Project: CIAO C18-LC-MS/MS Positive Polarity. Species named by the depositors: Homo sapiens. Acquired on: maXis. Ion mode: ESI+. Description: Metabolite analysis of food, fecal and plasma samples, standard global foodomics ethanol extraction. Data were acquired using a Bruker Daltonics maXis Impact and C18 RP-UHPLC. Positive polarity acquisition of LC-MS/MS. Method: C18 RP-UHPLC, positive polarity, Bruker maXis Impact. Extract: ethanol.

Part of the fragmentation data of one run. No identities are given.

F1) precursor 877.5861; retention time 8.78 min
877.5865 [100.00],
874.5563 [7.59],
873.5563 [4.46],
875.5630 [3.15],
184.0741 [2.76],
137.0581 [2.64],
197.0790 [2.61],
309.2814 [2.52],
123.0423 [2.40],
209.0779 [2.21],
181.0835 [2.08],
211.0927 [1.90],
255.1241 [1.87],
443.2242 [1.73],
123.0817 [1.68],
310.2864 [1.56],
461.2394 [1.44],
237.1112 [1.40],
499.2556 [1.31],
387.2003 [1.31],
403.1928 [1.29],
285.1318 [1.28],
501.2757 [1.26],
139.0764 [1.22],
473.2380 [1.21],
397.1906 [1.17],
223.0986 [1.13],
471.2211 [1.11]

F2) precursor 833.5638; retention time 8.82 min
184.0740 [100.00],
833.5613 [82.57],
185.0773 [5.76],
830.5363 [5.17],
649.5151 [4.06]

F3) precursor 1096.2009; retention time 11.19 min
1096.2019 [100.00],
309.2801 [44.09],
310.2839 [8.82],
622.0270 [8.36],
133.0862 [4.65],
89.0598 [2.26],
1093.7242 [2.03],
353.3061 [1.85]

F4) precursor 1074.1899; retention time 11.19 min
1074.1899 [100.00],
309.2798 [48.32],
310.2846 [8.25],
622.0314 [4.44],
133.0864 [4.28],
283.2618 [2.39],
89.0609 [2.01]

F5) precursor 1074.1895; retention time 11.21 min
1074.1879 [100.00],
309.2795 [39.84],
310.2840 [7.09],
133.0868 [4.05],
622.0371 [3.26],
89.0598 [2.84],
1071.7123 [2.31],
311.2883 [1.87],
283.2625 [1.81]

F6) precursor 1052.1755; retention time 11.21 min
1052.1754 [100.00],
309.2798 [40.48],
310.2816 [8.80],
622.0266 [4.93],
133.0853 [3.61],
1049.6975 [1.87]

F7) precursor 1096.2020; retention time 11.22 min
1096.2032 [100.00],
309.2788 [44.78],
310.2826 [10.19],
622.0285 [5.25],
133.0865 [4.88],
177.1135 [2.94],
569.3085 [2.21],
311.2868 [2.14],
283.2643 [1.84],
1093.7177 [1.81]

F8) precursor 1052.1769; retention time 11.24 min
1052.1754 [100.00],
309.2800 [38.43],
310.2839 [9.31],
622.0302 [4.52],
133.0865 [3.27],
613.3408 [1.62],
177.1140 [1.59]

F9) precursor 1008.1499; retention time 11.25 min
1008.1495 [100.00],
309.2798 [38.23],
310.2842 [7.48],
622.0308 [4.22],
283.2639 [2.09],
133.0848 [1.92]

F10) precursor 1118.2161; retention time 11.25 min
1118.2144 [100.00],
309.2795 [55.13],
310.2824 [11.32],
133.0867 [7.30],
1030.6622 [3.70],
613.3366 [2.85],
1115.2333 [2.84],
569.3147 [2.77],
1030.1697 [2.68],
1115.7328 [2.61],
622.0273 [2.60]

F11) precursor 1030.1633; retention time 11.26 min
1030.1626 [100.00],
309.2793 [38.23],
310.2831 [7.97],
133.0861 [3.07],
622.0268 [1.87],
177.1123 [1.79],
89.0600 [1.53]

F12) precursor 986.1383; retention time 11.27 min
986.1373 [100.00],
309.2802 [39.31],
310.2836 [8.97],
133.0862 [2.69],
89.0604 [2.14],
283.2629 [1.98]

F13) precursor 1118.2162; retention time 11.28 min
1118.2152 [100.00],
309.2788 [45.21],
310.2830 [12.16],
622.0283 [5.29],
133.0858 [4.82],
1030.6659 [3.62],
1030.1632 [2.88],
1115.7258 [2.74],
89.0617 [2.64],
613.4333 [2.09],
177.1131 [2.02]

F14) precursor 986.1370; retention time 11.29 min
986.1377 [100.00],
309.2795 [35.56],
310.2829 [7.57],
133.0875 [2.61],
622.0262 [2.22],
283.2651 [1.81],
569.3153 [1.69]

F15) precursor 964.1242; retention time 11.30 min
964.1249 [100.00],
309.2790 [34.79],
310.2819 [7.97],
622.0278 [4.49],
89.0611 [3.18],
133.0860 [2.90],
97.0665 [1.43]

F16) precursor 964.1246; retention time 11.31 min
964.1231 [100.00],
309.2797 [32.91],
310.2830 [8.91],
622.0277 [4.19],
569.3104 [2.15],
283.2667 [2.08],
133.0869 [1.95],
177.1108 [1.48],
613.3380 [1.48],
525.2902 [1.36]

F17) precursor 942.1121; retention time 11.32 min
942.1106 [100.00],
309.2795 [36.37],
310.2830 [8.17],
622.0323 [3.08],
123.0805 [2.50],
939.6334 [1.76],
197.0789 [1.66],
255.1206 [1.66],
177.1134 [1.59],
283.2614 [1.53]

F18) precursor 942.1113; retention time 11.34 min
942.1103 [100.00],
309.2798 [33.33],
310.2820 [6.73],
622.0313 [3.68],
133.0864 [2.43],
123.0423 [1.88],
89.0596 [1.53],
177.1112 [1.41]

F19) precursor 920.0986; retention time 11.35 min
920.0975 [100.00],
309.2795 [30.57],
310.2830 [8.59],
622.0303 [3.81],
133.0877 [1.98],
123.0414 [1.88],
123.0809 [1.78],
529.2670 [1.62],
137.0586 [1.60],
197.0777 [1.53],
283.2616 [1.53],
137.0973 [1.51],
209.0793 [1.41],
89.0624 [1.23]

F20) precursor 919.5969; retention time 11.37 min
919.5961 [100.00],
309.2797 [32.81],
310.2862 [6.40],
622.0301 [4.58],
123.0810 [2.99],
181.0850 [1.80],
197.0780 [1.77],
313.1635 [1.59],
209.0784 [1.52],
123.0413 [1.46],
481.2626 [1.46],
139.0735 [1.46],
255.1223 [1.34],
487.2126 [1.34],
525.2910 [1.32]

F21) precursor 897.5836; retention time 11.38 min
897.5828 [100.00],
309.2794 [29.42],
310.2832 [6.22],
123.0421 [2.92],
111.0811 [2.19],
197.0797 [1.78],
123.0814 [1.68],
89.0615 [1.67],
267.1185 [1.65],
497.2367 [1.63],
255.1217 [1.61],
137.0587 [1.57],
481.2601 [1.57],
221.1150 [1.52],
211.0961 [1.43],
181.0838 [1.40],
99.0445 [1.36],
415.2011 [1.34],
461.2327 [1.32],
153.0906 [1.30],
133.0848 [1.24],
209.0776 [1.24],
311.2861 [1.24],
622.0293 [1.22],
253.1414 [1.21],
499.2491 [1.18],
295.1507 [1.18]

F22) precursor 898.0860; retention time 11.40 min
898.0843 [100.00],
309.2808 [28.94],
310.2841 [6.72],
123.0418 [3.25],
123.0807 [3.02],
255.1213 [2.40],
459.2240 [2.37],
197.0809 [2.07],
137.0592 [1.96],
237.1107 [1.96],
99.0455 [1.89],
253.1064 [1.87],
385.1808 [1.83],
341.1599 [1.81],
463.2367 [1.81],
477.2364 [1.80],
211.0948 [1.79],
339.1433 [1.69],
283.1161 [1.64],
481.2571 [1.64],
283.2633 [1.59],
441.2161 [1.57],
193.1198 [1.56],
133.0853 [1.56],
151.0739 [1.53],
443.2259 [1.52],
297.1322 [1.48],
525.2932 [1.45]

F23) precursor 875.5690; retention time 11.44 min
875.5715 [100.00],
309.2791 [32.76],
181.0847 [5.75],
443.2273 [5.72],
123.0798 [4.96],
123.0427 [4.71],
459.2198 [4.46],
223.0918 [4.31],
195.0998 [4.30],
255.1201 [4.28],
310.2830 [4.28],
197.0766 [4.13],
211.0944 [3.62],
133.0851 [3.57],
269.1371 [3.32],
499.2423 [3.21],
622.0313 [3.21],
329.1530 [3.16],
453.2115 [3.14],
311.1468 [3.02],
515.2404 [3.02],
385.1840 [2.99],
271.1158 [2.96],
873.4656 [2.93],
455.2296 [2.84],
237.1482 [2.81],
137.0576 [2.80],
323.1517 [2.67]

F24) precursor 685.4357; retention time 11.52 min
685.4363 [100.00],
329.1569 [9.78],
123.0422 [8.00],
123.0812 [7.66],
197.0790 [6.95],
255.1194 [6.63],
341.1570 [6.10],
209.0804 [5.93],
181.0834 [5.84],
137.0582 [5.18],
381.1841 [4.80],
183.0630 [4.28],
195.0995 [4.14],
177.0905 [4.12],
137.0958 [4.01],
251.1259 [4.01],
327.1446 [3.76],
369.1886 [3.71],
237.1103 [3.63],
683.5917 [3.61],
179.1069 [3.53],
379.1749 [3.39],
683.3629 [3.39],
385.1855 [3.28],
295.1512 [3.24],
343.1740 [3.24],
223.0909 [3.05],
323.1503 [3.05]

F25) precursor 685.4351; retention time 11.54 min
685.4355 [100.00],
329.1586 [8.76],
123.0419 [5.67],
255.1241 [3.36],
197.0799 [3.10],
181.0827 [3.08],
209.0798 [3.02],
123.0812 [3.00],
341.1559 [3.00],
683.6009 [2.93],
381.1880 [2.84],
237.1097 [2.76],
137.0576 [2.55],
367.1707 [2.33],
211.0939 [2.06],
221.1141 [2.02],
235.1329 [1.97],
124.0878 [1.97],
137.0954 [1.93],
387.1982 [1.85],
357.1528 [1.79],
385.1841 [1.78],
253.1066 [1.78],
195.1009 [1.73],
323.1441 [1.63],
313.1629 [1.63],
295.1524 [1.60],
369.1894 [1.58]

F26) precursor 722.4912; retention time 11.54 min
551.3286 [100.00],
607.3921 [93.26],
495.2670 [91.94],
663.4539 [64.60],
552.3323 [39.23],
685.4344 [33.25],
608.3949 [33.13],
496.2694 [32.42],
664.4564 [31.01],
439.2062 [20.20],
609.3977 [6.71],
553.3340 [6.54],
497.2718 [5.79],
686.4351 [5.72],
440.2064 [4.85],
665.4570 [4.82],
329.1575 [4.45]

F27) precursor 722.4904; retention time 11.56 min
495.2663 [100.00],
551.3295 [96.73],
607.3918 [79.54],
663.4521 [54.05],
685.4363 [38.23],
608.3940 [35.77],
552.3326 [35.38],
496.2709 [28.25],
664.4550 [25.20],
439.2035 [22.31],
553.3365 [8.51],
686.4401 [7.07],
665.4588 [5.33],
609.3991 [5.18],
123.0423 [4.74],
440.2064 [4.53],
497.2733 [4.37],
383.1427 [4.30],
123.0812 [4.28]

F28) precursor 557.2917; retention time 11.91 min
123.0412 [100.00],
124.0869 [83.94],
181.0847 [80.37],
255.1207 [70.61],
237.1102 [68.85],
179.1071 [68.70],
209.0780 [65.77],
123.0818 [60.45],
137.0587 [58.94],
139.0740 [56.15],
223.0970 [55.22],
253.1038 [55.22],
195.0993 [54.83],
557.2951 [54.39],
555.2728 [53.76],
251.1279 [46.66],
329.1567 [44.26],
253.1382 [43.73],
197.0813 [39.43],
309.1691 [39.43],
283.1150 [38.38],
179.0686 [37.43],
235.1300 [37.16],
177.0893 [36.35],
311.1438 [36.35],
313.1660 [34.77],
169.0878 [33.81],
295.1511 [33.30]

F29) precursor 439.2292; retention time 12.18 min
123.0424 [100.00],
209.0794 [67.19],
439.2296 [59.18],
124.0870 [44.95],
255.1196 [37.87],
235.1298 [37.30],
193.0831 [36.94],
437.2155 [34.81],
267.1213 [34.45],
197.0789 [31.67],
237.1091 [31.25],
195.0980 [29.25],
181.0835 [28.10],
251.1262 [27.25],
179.0693 [25.90],
223.0946 [25.83],
307.1494 [22.47],
121.0623 [21.97],
163.0741 [21.68],
295.1494 [20.54],
207.0992 [20.25],
251.0899 [19.97],
210.0842 [18.47],
249.1080 [17.83],
183.0643 [17.48],
179.1053 [17.04],
381.1877 [16.98],
221.1152 [16.33]

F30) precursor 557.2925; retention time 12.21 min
123.0421 [100.00],
181.0843 [68.46],
255.1215 [56.84],
195.0998 [55.32],
137.0576 [49.63],
313.1617 [45.85],
295.1521 [44.24],
197.0786 [42.36],
253.1060 [40.82],
237.1092 [37.48],
209.0777 [34.38],
235.1301 [31.88],
121.0632 [31.54],
211.0936 [31.30],
183.0638 [30.13],
557.2888 [29.49],
329.1588 [29.22],
283.1172 [29.17],
251.1268 [28.47],
193.0839 [28.00],
311.1475 [26.73],
269.1379 [25.12],
221.1157 [24.21],
179.1048 [23.12],
555.2921 [22.86],
177.0893 [22.22],
309.1308 [21.25],
223.0949 [20.61]
